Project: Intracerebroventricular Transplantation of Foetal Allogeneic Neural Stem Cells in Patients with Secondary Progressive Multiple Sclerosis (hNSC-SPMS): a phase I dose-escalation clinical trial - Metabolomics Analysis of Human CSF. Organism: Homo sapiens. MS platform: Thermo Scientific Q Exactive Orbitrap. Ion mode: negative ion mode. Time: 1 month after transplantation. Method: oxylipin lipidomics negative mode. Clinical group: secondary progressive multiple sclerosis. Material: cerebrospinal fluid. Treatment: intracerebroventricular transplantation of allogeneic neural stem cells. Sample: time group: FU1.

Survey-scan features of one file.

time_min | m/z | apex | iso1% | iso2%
2.50 | 719.444 | 2.3e4 | - | -
2.52 | 401.088 | 1.3e5 | 21 | -
2.52 | 187.133 | 5.3e4 | - | -
2.52 | 367.014 | 2.2e4 | - | -
2.53 | 300.026 | 1.0e5 | - | -
2.53 | 301.023 | 7.9e4 | - | -
2.53 | 353.014 | 3.0e4 | - | -
2.53 | 164.930 | 2.1e4 | - | -
2.54 | 445.114 | 3.0e4 | - | -
2.54 | 118.926 | 6.1e4 | - | -
2.54 | 239.903 | 3.0e4 | - | -
2.55 | 239.129 | 1.9e4 | - | -
2.56 | 339.920 | 2.9e4 | - | -
2.56 | 178.948 | 2.5e4 | - | -
2.57 | 237.044 | 3.6e4 | - | -
2.57 | 156.998 | 3.5e4 | - | -
2.57 | 409.223 | 2.6e4 | - | -
2.58 | 417.213 | 4.1e4 | - | -
2.59 | 125.872 | 2.0e4 | - | -
2.61 | 309.102 | 2.8e5 | 15 | -
2.61 | 152.034 | 2.4e5 | 7 | -
2.61 | 487.255 | 5.4e4 | - | -
2.61 | 180.923 | 2.8e4 | - | -
2.63 | 118.926 | 5.9e4 | - | -
2.64 | 271.155 | 5.5e4 | - | -
2.65 | 289.041 | 2.9e4 | - | -
2.65 | 212.045 | 2.1e4 | - | -
2.65 | 287.045 | 2.5e5 | - | -
2.65 | 242.038 | 2.0e5 | 10 | -
2.65 | 211.046 | 1.8e5 | - | -
2.65 | 243.036 | 1.5e5 | - | -
2.65 | 168.999 | 9.1e4 | - | -
2.65 | 151.988 | 5.6e4 | - | -
2.65 | 277.016 | 3.5e4 | - | -
2.65 | 411.239 | 3.4e4 | - | -
2.65 | 343.962 | 3.2e4 | - | -
2.65 | 152.967 | 3.1e4 | - | -
2.65 | 288.044 | 3.1e4 | - | -
2.65 | 152.985 | 2.6e4 | - | -
2.65 | 385.962 | 2.4e4 | - | -
2.65 | 213.025 | 2.2e4 | - | -
2.65 | 485.978 | 2.1e4 | - | -
2.65 | 340.964 | 2.0e4 | - | -
2.66 | 130.983 | 3.8e4 | - | -
2.67 | 127.039 | 2.5e4 | - | -
2.67 | 223.375 | 1.9e4 | - | -
2.68 | 237.111 | 2.1e4 | - | -
2.70 | 215.129 | 1.2e5 | - | -
2.70 | 355.177 | 2.5e4 | - | -
2.72 | 225.124 | 1.1e5 | - | -
2.72 | 293.112 | 2.0e4 | - | -
2.72 | 339.181 | 6.3e4 | - | -
2.73 | 249.978 | 1.7e5 | - | -
2.73 | 316.075 | 2.9e4 | - | -
2.73 | 127.038 | 2.5e4 | - | -
2.74 | 152.978 | 4.9e4 | - | -
2.74 | 118.926 | 5.9e4 | - | -
2.74 | 303.182 | 2.7e4 | - | -
2.75 | 181.897 | 1.9e4 | - | -
2.76 | 160.892 | 7.0e4 | - | -
2.76 | 221.983 | 2.0e4 | - | -
2.77 | 431.229 | 1.2e5 | 21 | -
2.77 | 245.083 | 4.1e4 | - | -
2.77 | 127.039 | 2.7e4 | - | -
2.77 | 453.211 | 2.6e4 | - | -
2.77 | 283.265 | 2.9e4 | - | -
2.77 | 208.061 | 1.9e4 | - | -
2.78 | 179.071 | 2.6e4 | - | -
2.79 | 127.038 | 2.7e4 | - | -
2.80 | 310.164 | 4.4e4 | - | -
2.81 | 237.044 | 3.8e4 | - | -
2.81 | 264.158 | 1.9e4 | - | -
2.83 | 226.987 | 8.2e4 | - | -
2.84 | 166.050 | 3.2e4 | - | -
2.85 | 300.026 | 1.4e5 | - | -
2.85 | 225.007 | 1.1e5 | - | -
2.85 | 301.023 | 1.1e5 | - | -
2.85 | 156.894 | 6.4e4 | - | -
2.85 | 367.014 | 4.9e4 | - | -
2.85 | 345.032 | 4.7e4 | - | -
2.85 | 353.014 | 3.6e4 | - | -
2.86 | 116.920 | 4.7e4 | - | -
2.86 | 304.914 | 3.2e4 | - | -
2.86 | 303.989 | 1.2e5 | - | -
2.87 | 206.972 | 2.9e4 | - | -
2.91 | 251.096 | 3.0e4 | - | -
2.91 | 161.893 | 4.2e4 | - | -
2.93 | 127.039 | 2.4e4 | - | -
2.93 | 114.935 | 1.9e4 | - | -
2.95 | 223.376 | 2.0e4 | - | -
2.96 | 289.070 | 4.2e4 | - | -
2.98 | 304.040 | 4.2e4 | - | -
2.99 | 255.117 | 3.1e4 | - | -
3.00 | 309.102 | 1.2e5 | 13 | -
3.00 | 273.171 | 6.2e4 | 18 | -
3.02 | 377.004 | 2.1e4 | - | -
3.02 | 304.965 | 2.0e4 | - | -
3.03 | 221.082 | 2.0e5 | 13 | -
3.03 | 347.011 | 4.7e4 | - | -
3.03 | 302.005 | 7.9e4 | - | -
3.03 | 303.003 | 5.7e4 | - | -
3.03 | 282.995 | 5.4e4 | - | -
3.03 | 613.360 | 2.2e4 | - | -
3.04 | 281.137 | 4.4e4 | - | -
3.04 | 336.983 | 2.0e4 | - | -
3.05 | 353.161 | 1.4e5 | 21 | -
3.05 | 329.234 | 3.2e4 | - | -
3.05 | 211.134 | 2.4e4 | - | -
3.06 | 299.187 | 3.1e4 | - | -
3.07 | 371.078 | 3.2e4 | - | -
3.08 | 118.926 | 5.5e4 | - | -
3.08 | 317.197 | 3.0e4 | - | -
3.08 | 375.025 | 2.1e5 | 27 | 16
3.08 | 357.014 | 8.9e4 | 27 | 19
3.10 | 229.144 | 1.1e5 | 13 | -
3.10 | 251.127 | 1.9e4 | - | -
3.10 | 353.032 | 4.7e4 | - | -
3.10 | 385.022 | 3.4e4 | - | -
3.10 | 365.035 | 2.8e4 | - | -
3.11 | 315.058 | 2.5e5 | - | -
3.11 | 351.035 | 9.8e4 | - | -
3.11 | 403.946 | 9.8e4 | 21 | 40
3.11 | 291.016 | 9.2e4 | - | -
3.11 | 413.975 | 6.7e4 | - | -
3.11 | 316.057 | 4.7e4 | - | -
3.11 | 439.153 | 4.1e4 | 25 | 28
3.11 | 511.292 | 3.9e4 | - | -
3.11 | 359.022 | 3.2e4 | - | -
3.11 | 317.055 | 3.0e4 | - | -
3.11 | 463.957 | 2.0e4 | - | -
3.11 | 352.034 | 2.0e4 | - | -
3.11 | 371.976 | 2.0e4 | - | -
3.11 | 295.155 | 2.0e4 | - | -
3.11 | 301.041 | 1.9e4 | - | -
3.12 | 224.032 | 6.5e4 | - | -
3.12 | 239.092 | 3.6e4 | - | -
3.12 | 118.926 | 5.2e4 | - | -
3.13 | 249.113 | 6.0e4 | - | -
3.14 | 127.039 | 2.3e4 | - | -
3.16 | 221.118 | 1.3e5 | 12 | -
3.16 | 289.106 | 4.4e4 | - | -
3.17 | 159.893 | 6.8e4 | - | -
3.18 | 217.112 | 3.4e4 | - | -
3.18 | 259.119 | 2.3e4 | - | -
3.20 | 127.038 | 2.3e4 | - | -
3.20 | 223.134 | 2.7e5 | 13 | -
3.20 | 195.138 | 1.9e4 | - | -
3.22 | 315.181 | 8.0e4 | 20 | -
3.22 | 207.102 | 2.3e4 | - | -
3.22 | 209.154 | 1.3e5 | 13 | -
3.22 | 253.145 | 5.9e4 | - | -
3.22 | 163.112 | 2.1e4 | - | -
3.26 | 271.192 | 2.7e4 | - | -
3.27 | 427.032 | 3.9e4 | - | -
3.27 | 299.027 | 3.3e5 | - | -
3.27 | 193.086 | 1.1e5 | - | -
3.27 | 300.026 | 6.3e4 | - | -
3.27 | 255.055 | 5.1e4 | - | -
3.27 | 223.375 | 4.9e4 | - | -
3.27 | 301.024 | 4.6e4 | - | -
3.27 | 368.977 | 3.2e4 | - | -
3.27 | 127.039 | 2.5e4 | - | -
3.28 | 301.041 | 9.8e4 | - | -
3.28 | 297.581 | 9.5e4 | - | -
3.28 | 372.973 | 5.9e4 | - | -
3.28 | 293.013 | 4.6e4 | - | -
3.28 | 405.089 | 4.1e4 | - | -
3.28 | 222.679 | 4.1e4 | - | -
3.28 | 282.995 | 3.0e4 | - | -
3.28 | 330.237 | 2.7e4 | - | -
3.28 | 204.940 | 2.6e4 | - | -
3.28 | 283.086 | 2.1e4 | - | -
3.28 | 407.069 | 2.8e5 | 22 | 11
3.28 | 300.043 | 2.7e5 | 13 | -
3.28 | 385.024 | 2.4e5 | 21 | 16
3.28 | 316.057 | 2.2e5 | - | -
3.28 | 320.033 | 2.0e5 | - | -
3.28 | 403.946 | 1.5e5 | 22 | 45
3.28 | 287.045 | 1.4e5 | 13 | -
3.28 | 357.015 | 1.3e5 | - | -
3.28 | 686.012 | 1.2e5 | 58 | 29
3.28 | 413.975 | 1.2e5 | 16 | -
3.28 | 272.992 | 9.9e4 | - | -
3.28 | 371.975 | 9.2e4 | - | -
3.28 | 434.991 | 8.3e4 | 35 | -
3.28 | 227.986 | 8.3e4 | - | -
3.28 | 370.977 | 8.1e4 | - | -
3.28 | 154.946 | 7.7e4 | - | -
3.28 | 421.085 | 7.1e4 | 22 | -
3.28 | 418.962 | 7.0e4 | - | -
3.28 | 292.015 | 6.7e4 | - | -
3.28 | 321.030 | 6.7e4 | - | -
3.28 | 684.036 | 6.3e4 | 50 | -
3.28 | 359.022 | 6.3e4 | - | -
3.28 | 228.983 | 5.9e4 | - | -
3.28 | 527.021 | 5.6e4 | 51 | -
3.28 | 461.960 | 5.6e4 | - | -
3.28 | 507.031 | 5.4e4 | - | -
3.28 | 454.981 | 5.3e4 | - | -
3.28 | 400.989 | 5.3e4 | - | -
3.28 | 245.997 | 5.3e4 | - | -
3.28 | 431.031 | 4.7e4 | - | -
3.28 | 399.010 | 4.4e4 | - | -
3.28 | 383.033 | 4.2e4 | - | -
3.28 | 246.994 | 3.6e4 | - | -
3.28 | 463.957 | 3.6e4 | - | -
3.28 | 358.014 | 3.4e4 | - | -
3.28 | 559.997 | 3.3e4 | - | -
3.28 | 446.994 | 3.2e4 | - | -
3.28 | 405.027 | 3.2e4 | - | -
3.28 | 355.029 | 3.2e4 | - | -
3.28 | 359.002 | 3.2e4 | - | -
3.28 | 210.955 | 2.8e4 | - | -
3.28 | 438.965 | 2.7e4 | - | -
3.28 | 367.033 | 2.4e4 | - | -
3.28 | 486.950 | 2.3e4 | - | -
3.28 | 256.236 | 2.2e4 | - | -
3.28 | 671.100 | 1.9e4 | - | -
3.29 | 375.025 | 1.5e5 | 19 | 13
3.29 | 301.006 | 9.7e4 | - | -
3.29 | 419.960 | 9.2e4 | - | -
3.29 | 208.975 | 7.7e4 | - | -
3.29 | 240.064 | 6.8e4 | - | -
3.29 | 420.959 | 5.1e4 | 34 | -
3.29 | 416.962 | 4.6e4 | - | -
3.29 | 215.004 | 4.5e4 | - | -
3.29 | 453.013 | 4.5e4 | - | -
3.29 | 407.006 | 4.0e4 | - | -
3.29 | 561.975 | 3.9e4 | - | -
3.29 | 385.012 | 3.7e4 | - | -
3.29 | 487.948 | 3.6e4 | - | -
3.29 | 397.003 | 3.5e4 | - | -
3.29 | 226.029 | 2.5e4 | - | -
3.29 | 405.053 | 2.1e4 | - | -
3.29 | 457.965 | 2.0e4 | - | -
3.29 | 397.980 | 2.0e4 | - | -
3.29 | 205.988 | 1.9e4 | - | -
3.29 | 227.165 | 1.1e5 | 16 | -
3.29 | 415.014 | 1.9e4 | - | -
3.30 | 359.084 | 2.2e4 | - | -
3.33 | 177.091 | 3.6e4 | - | -
3.33 | 285.207 | 2.6e4 | - | -
3.34 | 139.006 | 2.8e4 | - | -
3.34 | 190.011 | 2.0e4 | - | -
3.36 | 243.160 | 7.1e4 | 21 | -
3.36 | 329.234 | 1.6e5 | 21 | -
3.36 | 397.221 | 2.0e4 | - | -
3.37 | 645.131 | 3.5e4 | - | -
3.38 | 373.953 | 1.3e5 | - | -
3.38 | 384.982 | 6.6e4 | - | -
3.39 | 510.120 | 1.5e5 | - | -
3.39 | 389.077 | 1.3e5 | - | -
3.39 | 505.980 | 1.1e5 | - | -
3.39 | 275.036 | 3.2e5 | - | -
3.39 | 355.028 | 2.9e5 | - | -
3.39 | 150.988 | 1.6e5 | - | -
3.39 | 535.036 | 1.3e5 | - | -
3.39 | 381.967 | 1.2e5 | - | -
3.39 | 114.933 | 1.1e5 | - | -
3.39 | 600.026 | 8.9e4 | - | -
3.40 | 463.234 | 2.4e5 | - | -
3.40 | 375.024 | 2.0e5 | - | -
3.40 | 357.014 | 1.6e5 | - | -
3.40 | 151.005 | 1.6e5 | - | -
3.40 | 225.757 | 1.5e5 | - | -
3.40 | 192.980 | 1.5e5 | - | -
3.40 | 307.047 | 1.1e5 | - | -
3.40 | 327.034 | 1.1e5 | - | -
3.40 | 118.926 | 1.0e5 | - | -
3.40 | 150.008 | 3.2e5 | - | -
3.40 | 243.035 | 2.3e5 | - | -
3.40 | 221.048 | 2.1e5 | - | -
3.40 | 381.950 | 1.4e5 | - | -
3.40 | 582.141 | 1.2e5 | - | -
3.40 | 146.922 | 1.1e5 | - | -
3.40 | 159.978 | 9.0e4 | - | -
3.41 | 729.179 | 1.8e5 | - | -
3.41 | 284.085 | 1.8e5 | - | -
3.41 | 158.977 | 1.4e5 | - | -
3.41 | 203.060 | 1.4e5 | - | -
3.41 | 285.082 | 1.4e5 | - | -
3.41 | 351.034 | 1.8e5 | - | -
3.41 | 120.055 | 1.3e5 | - | -
3.41 | 199.133 | 1.2e5 | - | -
3.42 | 223.677 | 2.8e5 | - | -
3.42 | 206.996 | 1.8e5 | - | -
3.42 | 239.671 | 1.4e5 | - | -
3.42 | 146.982 | 9.4e4 | - | -
3.42 | 583.138 | 1.0e5 | - | -
3.42 | 123.055 | 9.8e4 | - | -
3.42 | 166.923 | 6.7e4 | - | -
3.43 | 162.893 | 1.1e5 | - | -
3.43 | 730.179 | 7.0e4 | - | -
3.43 | 128.034 | 6.6e4 | - | -
3.43 | 330.029 | 6.5e4 | - | -
3.44 | 160.892 | 8.6e4 | - | -
3.44 | 242.943 | 6.2e4 | - | -
3.44 | 134.035 | 5.2e4 | - | -
3.44 | 148.918 | 3.4e4 | - | -
3.44 | 111.007 | 2.8e4 | - | -
3.44 | 383.982 | 3.3e5 | - | -
3.44 | 140.071 | 1.1e5 | - | -
3.44 | 126.055 | 7.2e4 | - | -
3.44 | 498.093 | 7.1e4 | - | -
3.44 | 121.039 | 5.5e4 | - | -
3.44 | 355.987 | 4.6e4 | - | -
3.44 | 161.012 | 4.3e4 | - | -
3.44 | 132.056 | 3.5e4 | - | -
3.45 | 581.141 | 2.3e5 | - | -
3.45 | 373.953 | 1.7e5 | - | -
3.45 | 156.894 | 7.6e4 | - | -
3.45 | 382.003 | 7.4e4 | - | -
3.45 | 433.965 | 6.1e4 | - | -
3.45 | 127.086 | 4.2e4 | - | -
3.45 | 595.121 | 4.1e4 | - | -
3.45 | 430.006 | 3.1e4 | - | -
3.45 | 655.160 | 3.2e5 | 56 | -
3.45 | 223.123 | 1.0e5 | - | -
3.45 | 499.090 | 8.9e4 | - | -
3.45 | 594.123 | 5.4e4 | - | -
3.45 | 159.102 | 5.1e4 | - | -
3.45 | 187.941 | 4.4e4 | - | -
3.45 | 113.023 | 3.3e4 | - | -
3.45 | 363.043 | 2.8e4 | - | -
3.46 | 173.117 | 6.9e4 | - | -
3.46 | 136.893 | 4.7e4 | - | -
3.46 | 302.985 | 4.7e4 | - | -
3.46 | 190.010 | 3.6e4 | - | -
3.46 | 156.998 | 3.5e4 | - | -
3.46 | 118.931 | 2.8e4 | - | -
3.46 | 178.948 | 2.7e4 | - | -
3.46 | 243.160 | 2.0e5 | - | -
3.46 | 571.111 | 5.2e4 | - | -
3.46 | 153.066 | 3.4e4 | - | -
3.46 | 135.055 | 3.0e4 | - | -
3.46 | 147.055 | 2.8e4 | - | -
3.47 | 494.110 | 7.8e4 | 38 | -
3.47 | 216.853 | 4.1e4 | - | -
3.47 | 261.942 | 3.6e4 | - | -
3.47 | 144.922 | 3.4e4 | - | -
3.47 | 269.034 | 3.2e4 | - | -
3.47 | 137.023 | 3.0e4 | - | -
3.47 | 190.928 | 2.9e4 | - | -
3.47 | 203.004 | 2.3e4 | - | -
3.47 | 213.037 | 2.0e4 | - | -
3.48 | 161.893 | 4.2e4 | - | -
3.48 | 267.072 | 3.3e4 | - | -
3.48 | 173.030 | 2.1e4 | - | -
3.48 | 114.018 | 1.9e4 | - | -
3.48 | 346.054 | 8.3e4 | - | -
3.48 | 118.925 | 5.4e4 | - | -
3.48 | 158.892 | 4.6e4 | - | -
3.48 | 144.044 | 3.1e4 | - | -
3.48 | 107.024 | 2.9e4 | - | -
3.48 | 114.935 | 2.5e4 | - | -
3.48 | 110.023 | 2.4e4 | - | -
3.48 | 142.050 | 2.1e4 | - | -
3.48 | 221.983 | 2.0e4 | - | -
3.49 | 744.141 | 3.8e4 | - | -
3.49 | 431.123 | 3.2e4 | - | -
3.49 | 285.083 | 3.1e4 | - | -
3.49 | 102.932 | 2.6e4 | - | -
3.49 | 165.018 | 3.5e4 | - | -
3.49 | 191.946 | 3.2e4 | - | -
3.49 | 285.126 | 2.5e4 | - | -
3.49 | 112.998 | 2.3e4 | - | -
3.49 | 273.098 | 2.1e4 | - | -
3.50 | 178.977 | 6.3e4 | - | -
3.50 | 232.997 | 4.9e4 | - | -
3.50 | 171.019 | 4.2e4 | - | -
3.50 | 199.941 | 4.1e4 | - | -
3.50 | 168.102 | 3.7e4 | - | -
3.50 | 145.930 | 2.9e4 | - | -
3.50 | 584.139 | 2.8e4 | - | -
3.50 | 255.122 | 2.6e4 | - | -
3.50 | 247.170 | 2.5e4 | - | -
3.50 | 147.957 | 2.2e4 | - | -
3.50 | 180.972 | 8.2e4 | - | -
3.50 | 146.938 | 3.9e4 | - | -
3.50 | 261.914 | 3.5e4 | - | -
3.50 | 181.098 | 3.4e4 | - | -
3.50 | 157.050 | 3.3e4 | - | -
3.51 | 373.045 | 2.8e5 | 27 | 17
3.51 | 187.133 | 1.1e5 | - | -
3.51 | 147.920 | 6.1e4 | - | -
3.51 | 279.908 | 4.0e4 | - | -
3.51 | 152.977 | 3.4e4 | - | -
3.51 | 235.944 | 2.8e4 | - | -
3.51 | 169.086 | 2.7e4 | - | -
3.51 | 245.947 | 2.4e4 | - | -
3.51 | 671.100 | 2.2e4 | - | -
3.52 | 227.128 | 4.8e4 | - | -
3.52 | 270.207 | 4.7e4 | - | -
3.52 | 123.901 | 3.7e4 | - | -
3.52 | 222.938 | 3.1e4 | - | -
3.52 | 212.129 | 2.4e4 | - | -
3.52 | 318.265 | 2.2e4 | - | -
3.52 | 365.922 | 2.0e4 | - | -
3.52 | 193.926 | 5.7e4 | - | -
3.52 | 283.192 | 4.7e4 | - | -
